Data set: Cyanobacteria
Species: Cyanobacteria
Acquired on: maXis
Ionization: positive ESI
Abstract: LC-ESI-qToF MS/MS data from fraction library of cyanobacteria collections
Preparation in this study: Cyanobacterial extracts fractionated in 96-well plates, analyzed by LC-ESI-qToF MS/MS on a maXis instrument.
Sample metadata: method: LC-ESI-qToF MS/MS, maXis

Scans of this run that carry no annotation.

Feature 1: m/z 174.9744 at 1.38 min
[(97.993,36)|(98.990,11)|(106.999,83)|(107.994,14)|(108.996,10)|(109.102,10)|(116.004,100)|(125.007,34)|(137.000,43)|(137.998,12)|(146.005,85)|(147.005,17)|(156.961,34)|(158.003,12)]

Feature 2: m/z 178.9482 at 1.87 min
[(96.975,6)|(100.075,6)|(101.003,100)|(102.997,13)|(107.000,8)|(118.945,6)|(135.942,8)|(137.000,6)|(140.960,12)|(146.008,7)|(147.004,9)|(162.973,7)|(176.966,6)]

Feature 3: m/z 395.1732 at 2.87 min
[(131.083,8)|(151.074,5)|(191.103,10)|(194.116,6)|(209.113,100)|(210.116,11)|(241.104,6)|(289.137,6)|(349.126,6)|(352.105,8)|(375.140,6)|(393.156,13)|(393.176,9)|(395.168,18)]

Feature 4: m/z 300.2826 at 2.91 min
[(101.027,52)|(140.142,100)|(169.116,42)|(208.053,49)|(219.099,100)|(220.101,70)|(223.092,92)|(224.097,53)|(227.094,41)|(239.112,63)|(257.116,45)|(260.119,42)|(275.260,55)|(292.141,44)]

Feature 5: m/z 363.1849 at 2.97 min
[(109.107,21)|(123.043,18)|(131.083,16)|(137.056,16)|(158.073,19)|(167.071,16)|(193.083,22)|(205.123,15)|(237.108,24)|(299.156,19)|(345.166,17)|(346.176,28)|(347.179,26)|(361.161,100)]

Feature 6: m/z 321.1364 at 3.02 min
[(105.066,37)|(137.100,44)|(145.102,42)|(162.972,52)|(233.115,45)|(235.131,44)|(240.983,100)|(241.127,44)|(261.107,89)|(275.151,44)|(277.189,35)|(309.136,35)|(319.117,37)|(319.148,84)]

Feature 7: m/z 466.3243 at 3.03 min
[(227.144,10)|(256.128,11)|(337.251,16)|(349.113,10)|(412.282,100)|(413.284,39)|(414.294,13)|(430.295,42)|(431.296,33)|(432.300,18)|(447.238,10)|(448.301,37)|(463.194,25)|(464.298,12)]

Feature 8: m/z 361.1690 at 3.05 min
[(175.076,80)|(189.091,42)|(193.082,47)|(205.083,49)|(213.087,50)|(223.094,40)|(237.106,41)|(247.126,47)|(287.126,65)|(291.195,41)|(317.134,47)|(345.166,56)|(359.144,100)|(359.182,98)]

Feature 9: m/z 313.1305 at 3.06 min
[(115.050,43)|(147.061,47)|(207.104,43)|(209.080,90)|(219.145,51)|(237.113,100)|(238.150,43)|(277.152,45)|(277.208,45)|(293.115,62)|(295.156,64)|(311.091,53)|(311.145,65)|(311.173,70)]

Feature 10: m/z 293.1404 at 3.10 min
[(96.025,51)|(109.066,100)|(131.085,91)|(152.078,39)|(169.045,42)|(174.112,59)|(179.107,60)|(207.073,39)|(217.119,81)|(225.038,45)|(263.094,40)|(263.119,40)|(275.201,64)|(291.190,84)]

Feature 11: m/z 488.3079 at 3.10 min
[(123.085,84)|(190.113,95)|(197.007,89)|(205.084,86)|(219.035,93)|(231.079,100)|(329.167,96)|(355.193,91)|(381.668,98)|(413.154,89)|(449.219,89)|(455.404,96)|(470.287,98)|(485.784,87)]

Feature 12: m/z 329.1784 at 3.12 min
[(109.102,5)|(135.076,4)|(143.085,4)|(177.046,3)|(217.084,3)|(249.111,4)|(269.147,4)|(271.163,4)|(287.122,10)|(288.132,5)|(293.172,3)|(311.165,4)|(313.179,4)|(327.154,100)]

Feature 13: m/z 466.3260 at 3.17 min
[(199.146,7)|(209.129,5)|(213.161,9)|(227.142,5)|(319.238,8)|(337.252,21)|(338.253,5)|(412.283,100)|(413.287,33)|(414.287,6)|(430.294,70)|(431.298,24)|(448.304,20)|(449.308,8)]

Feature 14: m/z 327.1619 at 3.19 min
[(121.060,84)|(136.072,49)|(169.097,64)|(177.126,82)|(247.074,51)|(249.140,57)|(251.732,77)|(252.181,55)|(263.123,61)|(271.121,61)|(287.122,57)|(289.185,100)|(325.138,93)|(325.194,48)]

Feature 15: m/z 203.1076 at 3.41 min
[(122.095,22)|(143.058,43)|(144.088,23)|(145.100,40)|(159.101,25)|(159.118,24)|(160.003,29)|(162.972,59)|(163.115,71)|(165.147,28)|(174.105,23)|(191.083,23)|(201.071,24)|(201.193,100)]

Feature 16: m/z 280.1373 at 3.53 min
[(129.069,37)|(181.121,29)|(201.195,100)|(202.200,67)|(203.101,33)|(209.080,49)|(210.088,86)|(219.171,34)|(220.113,34)|(234.129,31)|(237.110,71)|(252.135,72)|(257.008,38)|(263.157,31)]

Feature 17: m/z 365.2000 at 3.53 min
[(165.049,18)|(169.053,11)|(195.067,12)|(205.078,15)|(207.098,100)|(226.890,11)|(245.118,18)|(263.019,14)|(315.072,12)|(317.131,19)|(319.148,22)|(350.195,11)|(363.171,12)|(363.205,16)]

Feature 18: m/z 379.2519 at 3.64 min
[(115.076,22)|(131.047,26)|(145.098,24)|(159.080,23)|(169.056,25)|(177.091,26)|(189.104,29)|(260.204,26)|(279.104,24)|(282.058,23)|(289.230,23)|(301.143,24)|(314.179,33)|(318.238,100)]

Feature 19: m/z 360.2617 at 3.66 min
[(105.037,10)|(122.063,14)|(127.112,11)|(135.080,9)|(157.099,13)|(158.073,9)|(236.203,16)|(264.230,91)|(265.232,27)|(296.257,19)|(328.228,100)|(329.233,19)|(341.208,13)|(358.196,9)]

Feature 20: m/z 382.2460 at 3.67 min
[(148.072,19)|(178.083,5)|(260.194,24)|(261.199,5)|(276.193,11)|(288.229,16)|(304.220,5)|(318.239,100)|(319.243,22)|(367.214,7)|(368.214,10)|(379.238,7)|(380.250,9)]

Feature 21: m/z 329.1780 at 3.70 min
[(109.066,72)|(135.049,62)|(158.998,44)|(173.138,51)|(199.046,47)|(201.127,42)|(205.124,43)|(231.131,47)|(259.237,44)|(264.229,61)|(271.164,82)|(311.154,61)|(313.179,83)|(327.153,100)]

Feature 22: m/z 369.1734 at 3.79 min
[(122.065,23)|(151.034,26)|(167.068,31)|(193.088,24)|(210.131,25)|(217.116,24)|(239.727,29)|(304.222,28)|(305.135,24)|(309.144,100)|(310.148,29)|(322.167,25)|(362.681,25)|(367.209,47)]

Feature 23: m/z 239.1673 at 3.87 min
[(108.051,10)|(111.041,12)|(119.047,6)|(137.058,7)|(139.021,8)|(159.116,6)|(162.191,7)|(179.141,100)|(180.148,18)|(180.993,8)|(205.170,7)|(221.151,13)|(222.157,9)|(225.107,6)]

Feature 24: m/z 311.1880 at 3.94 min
[(107.081,14)|(119.084,21)|(125.023,12)|(137.021,28)|(190.132,15)|(221.149,100)|(222.154,29)|(239.157,27)|(253.837,14)|(261.143,18)|(262.151,16)|(263.160,15)|(278.171,13)|(309.135,20)]

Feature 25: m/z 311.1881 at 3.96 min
[(137.019,23)|(221.150,100)|(222.149,17)|(234.185,15)|(239.161,16)|(257.187,19)|(261.147,25)|(263.159,24)|(264.161,21)|(275.211,13)|(277.173,15)|(279.153,16)|(293.208,19)|(309.145,20)]

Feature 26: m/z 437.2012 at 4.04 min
[(191.151,73)|(202.119,74)|(247.062,77)|(259.115,76)|(301.112,82)|(303.126,71)|(343.128,69)|(358.686,79)|(378.896,71)|(399.215,100)|(405.231,71)|(426.662,79)|(435.198,98)|(435.240,71)]

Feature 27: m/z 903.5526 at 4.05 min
[(140.984,26)|(158.994,20)|(235.130,16)|(269.139,17)|(277.112,28)|(295.122,20)|(313.136,15)|(319.180,14)|(327.147,14)|(437.192,34)|(471.730,14)|(615.338,100)|(616.352,37)|(617.348,15)]

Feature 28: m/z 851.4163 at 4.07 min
[(155.089,3)|(204.113,3)|(215.065,5)|(301.129,3)|(346.921,3)|(388.185,3)|(437.193,100)|(438.195,33)|(438.326,4)|(439.201,14)|(453.160,5)|(620.256,3)|(670.286,3)|(704.859,3)]

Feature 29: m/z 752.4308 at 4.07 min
[(231.134,8)|(245.010,11)|(274.210,10)|(337.185,8)|(337.211,8)|(338.210,41)|(339.215,20)|(393.221,12)|(397.174,8)|(405.183,8)|(437.191,100)|(437.238,11)|(438.195,13)|(439.200,12)]

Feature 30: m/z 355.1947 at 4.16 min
[(135.089,49)|(149.093,38)|(151.812,35)|(162.970,34)|(163.146,42)|(190.829,37)|(253.120,42)|(277.156,69)|(279.195,56)|(295.163,100)|(297.146,54)|(345.151,35)|(353.204,37)|(353.281,40)]

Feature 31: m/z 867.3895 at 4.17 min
[(266.166,3)|(290.212,3)|(299.153,3)|(416.295,3)|(437.192,9)|(438.193,5)|(439.189,4)|(453.166,100)|(453.259,5)|(454.170,27)|(454.296,3)|(455.170,13)|(456.162,3)|(456.236,3)]

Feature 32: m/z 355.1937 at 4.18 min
[(105.069,39)|(135.006,31)|(139.037,35)|(143.103,30)|(145.103,31)|(187.146,33)|(197.128,45)|(211.148,36)|(273.190,32)|(295.163,38)|(312.169,39)|(337.170,53)|(337.195,35)|(353.265,100)]

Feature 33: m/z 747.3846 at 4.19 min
[(144.092,9)|(274.214,15)|(284.913,9)|(338.209,9)|(363.212,9)|(437.192,100)|(438.191,31)|(439.195,12)|(463.269,10)|(473.250,9)|(483.281,8)|(569.194,9)|(589.201,8)|(745.395,10)]

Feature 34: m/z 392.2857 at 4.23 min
[(136.073,6)|(137.057,40)|(154.086,23)|(172.087,6)|(180.063,12)|(187.111,5)|(191.066,7)|(250.143,6)|(282.244,6)|(342.242,12)|(360.251,100)|(361.256,37)|(390.224,5)|(392.281,7)]

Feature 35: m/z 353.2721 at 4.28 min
[(123.114,71)|(149.127,75)|(156.100,64)|(161.128,100)|(191.141,81)|(239.125,76)|(268.135,82)|(277.139,97)|(282.015,78)|(283.195,69)|(295.164,75)|(312.170,94)|(315.150,82)|(351.191,75)]

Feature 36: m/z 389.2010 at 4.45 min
[(137.058,30)|(154.086,14)|(191.069,15)|(215.104,25)|(246.115,11)|(274.115,13)|(274.143,13)|(286.147,13)|(303.119,74)|(311.182,32)|(342.235,12)|(343.150,56)|(358.233,12)|(360.250,100)]

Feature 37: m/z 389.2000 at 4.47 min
[(137.056,22)|(154.085,15)|(177.052,15)|(191.064,23)|(207.176,15)|(215.105,16)|(273.103,18)|(274.113,20)|(285.144,28)|(303.117,40)|(315.167,18)|(343.151,77)|(360.249,100)|(371.187,15)]

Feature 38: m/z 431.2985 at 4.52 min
[(158.058,55)|(159.062,14)|(175.083,15)|(236.203,11)|(237.201,31)|(268.228,11)|(380.212,16)|(381.251,100)|(382.254,16)|(399.263,97)|(400.265,26)|(413.282,26)|(414.283,23)|(429.239,13)]

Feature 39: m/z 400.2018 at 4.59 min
[(135.124,9)|(158.968,8)|(201.904,10)|(204.099,10)|(266.196,9)|(292.094,8)|(306.182,16)|(322.183,14)|(335.265,9)|(336.194,100)|(337.203,31)|(351.239,8)|(355.283,8)|(398.232,18)]

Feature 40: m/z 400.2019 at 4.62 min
[(109.065,4)|(199.105,4)|(201.124,7)|(237.143,4)|(306.186,9)|(309.185,4)|(315.393,4)|(318.899,4)|(322.183,9)|(330.939,4)|(336.195,100)|(337.198,24)|(338.192,7)|(398.237,6)]

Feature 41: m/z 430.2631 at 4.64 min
[(146.056,22)|(148.070,28)|(158.056,23)|(201.074,57)|(260.197,35)|(274.207,22)|(366.242,36)|(367.249,25)|(381.251,40)|(382.231,44)|(383.230,19)|(397.256,100)|(399.264,50)|(413.238,21)]

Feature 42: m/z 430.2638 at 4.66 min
[(148.071,17)|(201.074,13)|(260.199,23)|(274.212,12)|(276.193,12)|(291.214,12)|(323.202,11)|(366.240,53)|(381.250,20)|(382.234,17)|(383.230,15)|(397.257,100)|(398.259,26)|(399.262,15)]

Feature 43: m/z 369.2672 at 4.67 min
[(113.017,42)|(125.040,23)|(182.084,25)|(251.133,26)|(254.193,22)|(264.086,22)|(283.185,49)|(289.135,22)|(289.180,37)|(295.185,100)|(351.252,31)|(352.254,22)|(367.245,22)|(367.277,25)]

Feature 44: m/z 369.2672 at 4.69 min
[(138.095,22)|(143.077,24)|(243.114,22)|(254.189,47)|(289.178,34)|(290.177,22)|(291.157,36)|(292.148,23)|(293.169,52)|(295.185,100)|(296.195,33)|(297.194,35)|(350.266,36)|(351.243,28)]

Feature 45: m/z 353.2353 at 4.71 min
[(97.065,12)|(133.096,14)|(147.013,11)|(151.117,12)|(174.084,13)|(193.093,13)|(195.107,12)|(265.083,16)|(275.095,13)|(308.147,12)|(314.884,14)|(336.261,13)|(351.246,100)|(351.316,30)]

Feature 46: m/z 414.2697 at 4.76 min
[(113.059,34)|(133.062,100)|(134.067,28)|(140.963,22)|(161.093,23)|(168.037,21)|(271.190,22)|(274.218,21)|(281.138,28)|(282.138,20)|(285.138,20)|(331.261,32)|(358.241,21)|(370.171,23)]

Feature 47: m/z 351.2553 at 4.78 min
[(99.040,55)|(121.070,61)|(157.081,55)|(181.990,88)|(214.164,61)|(218.140,60)|(219.172,100)|(232.164,61)|(240.924,64)|(273.108,61)|(297.109,59)|(308.898,57)|(310.881,60)|(349.234,71)]

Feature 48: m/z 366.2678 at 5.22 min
[(192.099,31)|(193.110,12)|(237.075,9)|(260.122,9)|(270.012,10)|(285.939,9)|(316.224,48)|(318.237,10)|(345.902,10)|(347.177,9)|(348.252,23)|(349.253,11)|(351.276,8)|(364.279,100)]

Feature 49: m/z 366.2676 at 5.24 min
[(111.053,8)|(192.096,18)|(237.073,16)|(277.732,7)|(287.092,8)|(303.975,10)|(316.224,20)|(318.239,8)|(319.144,8)|(332.309,9)|(348.248,12)|(348.280,7)|(349.257,9)|(364.280,100)]

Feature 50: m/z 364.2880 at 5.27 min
[(175.068,77)|(192.100,47)|(193.114,88)|(207.102,49)|(224.128,59)|(251.064,57)|(254.221,60)|(264.122,48)|(316.224,91)|(323.136,51)|(334.239,61)|(348.249,89)|(349.254,73)|(362.234,100)]

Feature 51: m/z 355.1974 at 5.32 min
[(159.008,38)|(159.118,42)|(179.982,34)|(195.162,36)|(243.185,40)|(261.221,36)|(293.176,34)|(308.087,35)|(313.202,35)|(325.179,100)|(326.188,70)|(338.949,44)|(344.183,40)|(353.270,65)]

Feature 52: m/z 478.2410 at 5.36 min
[(166.133,90)|(189.131,90)|(288.857,83)|(325.694,90)|(345.946,81)|(358.380,96)|(364.284,79)|(379.182,81)|(405.166,81)|(409.343,88)|(422.298,100)|(431.006,98)|(435.127,79)|(476.214,87)]

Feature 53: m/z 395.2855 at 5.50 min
[(106.082,85)|(119.084,89)|(138.090,100)|(173.132,78)|(175.107,78)|(193.085,84)|(194.132,87)|(206.094,95)|(235.127,75)|(259.211,75)|(291.166,100)|(345.085,89)|(354.124,95)|(362.215,95)]

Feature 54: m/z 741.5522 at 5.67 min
[(193.099,9)|(264.151,8)|(364.283,18)|(366.255,15)|(367.271,11)|(369.227,10)|(398.265,100)|(398.837,10)|(399.268,38)|(400.279,24)|(430.213,8)|(457.675,10)|(641.770,8)|(699.085,8)]

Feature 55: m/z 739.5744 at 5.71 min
[(147.119,4)|(235.091,4)|(261.228,5)|(362.201,4)|(364.280,27)|(365.230,4)|(365.285,14)|(397.796,5)|(398.265,100)|(399.270,33)|(400.222,4)|(400.273,6)|(514.094,4)|(515.851,5)]

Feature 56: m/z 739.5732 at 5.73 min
[(335.237,5)|(361.148,4)|(361.240,5)|(362.860,5)|(364.230,5)|(364.279,45)|(365.281,19)|(365.344,4)|(365.793,5)|(368.251,5)|(398.265,100)|(399.267,28)|(400.273,7)|(737.355,5)]

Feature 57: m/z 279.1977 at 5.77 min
[(109.097,23)|(129.070,18)|(159.908,20)|(165.073,17)|(169.128,17)|(209.129,18)|(215.918,18)|(222.098,17)|(236.953,17)|(246.193,18)|(260.955,18)|(262.226,19)|(277.146,21)|(277.175,100)]

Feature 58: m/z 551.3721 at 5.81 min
[(255.160,7)|(263.131,50)|(264.134,10)|(269.141,9)|(281.142,43)|(282.143,11)|(283.154,7)|(295.156,61)|(296.159,13)|(299.149,18)|(313.167,100)|(314.171,20)|(331.177,34)|(537.371,7)]

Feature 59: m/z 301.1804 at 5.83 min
[(105.064,47)|(107.081,55)|(161.166,68)|(193.053,69)|(196.134,46)|(216.135,63)|(243.935,42)|(266.252,59)|(267.249,100)|(281.137,74)|(282.282,56)|(283.203,55)|(284.172,45)|(299.206,49)]

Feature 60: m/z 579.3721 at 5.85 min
[(243.285,10)|(279.193,27)|(301.174,100)|(302.180,31)|(319.226,14)|(320.150,10)|(320.254,68)|(321.132,20)|(321.180,9)|(321.249,18)|(325.171,11)|(547.329,10)|(562.328,30)|(577.345,11)]

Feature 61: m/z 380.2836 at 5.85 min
[(121.061,11)|(206.115,42)|(220.130,12)|(263.130,12)|(279.193,100)|(280.197,31)|(281.138,10)|(313.169,10)|(330.239,61)|(345.259,19)|(362.264,59)|(363.274,10)|(363.327,10)|(378.262,10)]

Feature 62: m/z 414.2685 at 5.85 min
[(122.091,12)|(199.093,16)|(240.099,35)|(241.101,20)|(275.160,10)|(309.163,10)|(364.223,47)|(365.224,10)|(382.236,11)|(383.255,14)|(396.250,100)|(397.255,41)|(398.254,18)|(411.264,15)]

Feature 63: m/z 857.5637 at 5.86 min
[(242.128,2)|(301.174,100)|(302.176,27)|(313.174,3)|(343.128,2)|(551.363,2)|(579.362,10)|(580.360,5)]

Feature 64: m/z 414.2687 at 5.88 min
[(185.077,25)|(209.149,11)|(240.097,100)|(241.104,22)|(364.224,83)|(365.228,10)|(367.234,14)|(382.232,11)|(383.233,11)|(383.274,14)|(384.309,10)|(396.250,92)|(397.254,18)|(411.284,15)]

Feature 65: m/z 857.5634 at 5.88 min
[(267.809,2)|(301.174,100)|(302.177,20)|(303.180,3)|(579.363,13)|(580.361,3)]

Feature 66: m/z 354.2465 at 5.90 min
[(100.065,8)|(161.138,9)|(167.025,8)|(191.132,6)|(197.027,6)|(201.036,7)|(212.202,6)|(278.097,7)|(279.106,8)|(279.192,100)|(280.189,6)|(297.118,10)|(311.129,11)|(331.138,7)]

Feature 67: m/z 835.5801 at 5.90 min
[(301.173,100)|(302.178,12)|(579.359,70)|(580.362,21)|(581.365,5)]

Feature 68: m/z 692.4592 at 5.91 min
[(279.191,9)|(295.156,9)|(301.173,62)|(302.173,7)|(303.181,7)|(380.249,6)|(403.240,9)|(414.258,12)|(420.250,11)|(421.254,10)|(436.242,100)|(437.240,22)|(438.260,7)|(439.201,7)]

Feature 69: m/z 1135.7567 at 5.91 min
[(301.172,72)|(302.174,22)|(361.182,10)|(573.345,14)|(579.361,100)|(580.362,37)|(581.360,13)|(852.540,13)|(857.544,52)|(858.551,11)|(859.632,9)|(860.545,9)|(861.479,11)|(1130.708,19)]

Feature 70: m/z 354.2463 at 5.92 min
[(111.044,6)|(130.069,6)|(178.971,6)|(191.074,6)|(201.039,6)|(279.102,8)|(279.191,100)|(279.241,6)|(280.193,7)|(297.116,10)|(313.132,6)|(315.133,6)|(329.140,8)|(331.143,6)]

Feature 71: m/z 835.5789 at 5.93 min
[(301.174,100)|(302.176,19)|(303.177,4)|(551.357,4)|(575.351,2)|(577.325,3)|(579.360,70)|(580.362,21)|(581.370,6)]

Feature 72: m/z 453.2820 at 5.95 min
[(109.059,46)|(169.079,55)|(175.068,47)|(193.049,46)|(198.055,100)|(235.063,48)|(273.170,50)|(278.207,68)|(279.191,45)|(310.716,45)|(346.202,46)|(357.217,46)|(419.897,56)|(451.292,61)]

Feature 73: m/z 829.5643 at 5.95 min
[(167.066,5)|(301.175,44)|(315.146,6)|(373.195,5)|(433.066,6)|(438.305,9)|(570.337,10)|(571.327,6)|(573.341,100)|(573.407,13)|(574.343,46)|(575.350,19)|(579.361,17)|(591.362,7)]

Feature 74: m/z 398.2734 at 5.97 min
[(174.105,12)|(222.086,16)|(241.104,15)|(250.209,13)|(254.128,13)|(295.153,14)|(313.152,13)|(320.026,12)|(357.123,13)|(361.243,14)|(364.221,16)|(395.397,42)|(396.249,100)|(396.402,17)]

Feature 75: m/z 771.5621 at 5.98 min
[(199.098,7)|(206.114,9)|(240.098,17)|(330.235,9)|(332.246,7)|(362.260,8)|(380.277,61)|(381.280,11)|(396.247,33)|(397.252,17)|(398.264,52)|(399.266,16)|(414.261,100)|(415.261,23)]

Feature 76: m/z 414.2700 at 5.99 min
[(185.080,5)|(199.096,31)|(200.099,5)|(216.098,5)|(231.086,8)|(240.099,25)|(241.101,5)|(301.173,5)|(342.242,12)|(364.224,37)|(365.229,14)|(366.238,15)|(396.250,100)|(397.253,18)]

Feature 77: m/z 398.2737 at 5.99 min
[(140.140,17)|(156.080,17)|(183.039,17)|(187.016,21)|(208.119,25)|(324.111,18)|(331.155,21)|(353.167,17)|(360.248,17)|(361.239,19)|(367.130,18)|(386.157,20)|(395.388,26)|(396.247,100)]

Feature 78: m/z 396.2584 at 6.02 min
[(105.066,61)|(122.089,66)|(148.067,61)|(178.003,59)|(179.141,87)|(207.181,68)|(213.014,68)|(216.135,100)|(218.140,68)|(240.125,82)|(331.136,68)|(345.132,65)|(361.229,62)|(394.217,84)]

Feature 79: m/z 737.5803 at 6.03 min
[(150.088,5)|(206.116,7)|(308.263,7)|(330.242,6)|(348.247,7)|(362.265,27)|(363.267,6)|(364.277,8)|(380.274,100)|(381.281,13)|(382.278,6)|(396.248,24)|(397.253,13)|(398.264,12)]

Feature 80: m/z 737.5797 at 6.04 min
[(164.102,3)|(206.112,3)|(220.147,4)|(308.257,4)|(332.254,6)|(348.248,3)|(362.263,16)|(363.269,6)|(380.277,100)|(381.279,26)|(382.280,3)|(396.249,27)|(398.262,14)|(399.266,7)]

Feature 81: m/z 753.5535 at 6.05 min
[(199.097,8)|(210.801,7)|(224.163,7)|(362.264,21)|(363.263,19)|(364.285,12)|(380.276,24)|(381.277,7)|(396.248,86)|(397.253,41)|(398.263,100)|(399.266,42)|(414.261,44)|(415.262,20)]

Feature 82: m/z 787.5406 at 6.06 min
[(210.108,8)|(236.132,9)|(240.096,10)|(364.226,8)|(396.250,63)|(397.249,16)|(398.263,100)|(399.274,16)|(412.215,7)|(414.260,53)|(415.260,11)|(416.262,9)|(430.263,10)|(529.235,9)]

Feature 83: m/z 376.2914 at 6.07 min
[(121.063,14)|(121.081,13)|(153.022,6)|(156.050,8)|(216.134,11)|(218.117,7)|(279.190,100)|(280.195,20)|(332.261,12)|(342.239,21)|(344.255,44)|(345.263,26)|(346.272,9)|(362.262,19)]

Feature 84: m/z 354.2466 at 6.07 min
[(100.073,8)|(111.046,7)|(146.984,11)|(149.132,6)|(178.976,6)|(202.130,6)|(233.187,6)|(279.190,100)|(281.146,6)|(297.106,8)|(311.123,13)|(313.127,12)|(329.141,10)|(331.141,8)]

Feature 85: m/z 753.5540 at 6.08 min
[(240.102,10)|(301.174,9)|(362.266,28)|(363.307,6)|(364.284,6)|(380.279,13)|(381.274,11)|(396.251,55)|(397.254,22)|(398.265,100)|(398.315,10)|(399.266,7)|(414.257,39)|(415.264,9)]

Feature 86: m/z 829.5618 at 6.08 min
[(301.173,10)|(398.256,15)|(414.262,34)|(415.267,12)|(420.269,9)|(437.277,35)|(438.260,23)|(439.257,11)|(570.354,9)|(573.341,100)|(573.991,9)|(574.350,44)|(577.349,15)|(579.355,35)]

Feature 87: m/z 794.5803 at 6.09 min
[(281.168,13)|(293.132,9)|(380.279,17)|(394.888,9)|(398.267,14)|(414.250,11)|(420.195,11)|(421.225,12)|(437.275,100)|(437.329,13)|(438.271,28)|(439.280,16)|(509.336,10)|(537.368,12)]

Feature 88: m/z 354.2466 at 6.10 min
[(122.974,7)|(132.958,7)|(165.977,7)|(208.030,7)|(219.144,8)|(245.097,7)|(254.983,9)|(277.086,7)|(279.190,100)|(311.128,9)|(314.132,9)|(315.669,8)|(329.137,21)|(354.241,17)]

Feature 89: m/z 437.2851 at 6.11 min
[(136.077,51)|(184.099,51)|(223.131,50)|(231.133,52)|(234.066,52)|(295.218,55)|(301.174,89)|(302.175,46)|(303.046,46)|(378.246,48)|(385.171,50)|(409.147,52)|(434.218,46)|(435.256,100)]

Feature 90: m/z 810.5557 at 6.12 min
[(295.158,42)|(299.143,14)|(313.166,50)|(314.170,13)|(396.248,30)|(398.266,61)|(399.272,14)|(415.269,16)|(421.231,20)|(437.278,100)|(438.279,29)|(551.363,44)|(552.360,29)|(557.365,16)]

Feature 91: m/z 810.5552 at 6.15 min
[(295.157,11)|(302.173,11)|(313.167,10)|(331.174,13)|(396.251,29)|(397.287,13)|(398.265,22)|(399.265,12)|(414.265,12)|(421.231,12)|(437.277,100)|(438.275,33)|(439.283,10)|(551.361,11)]
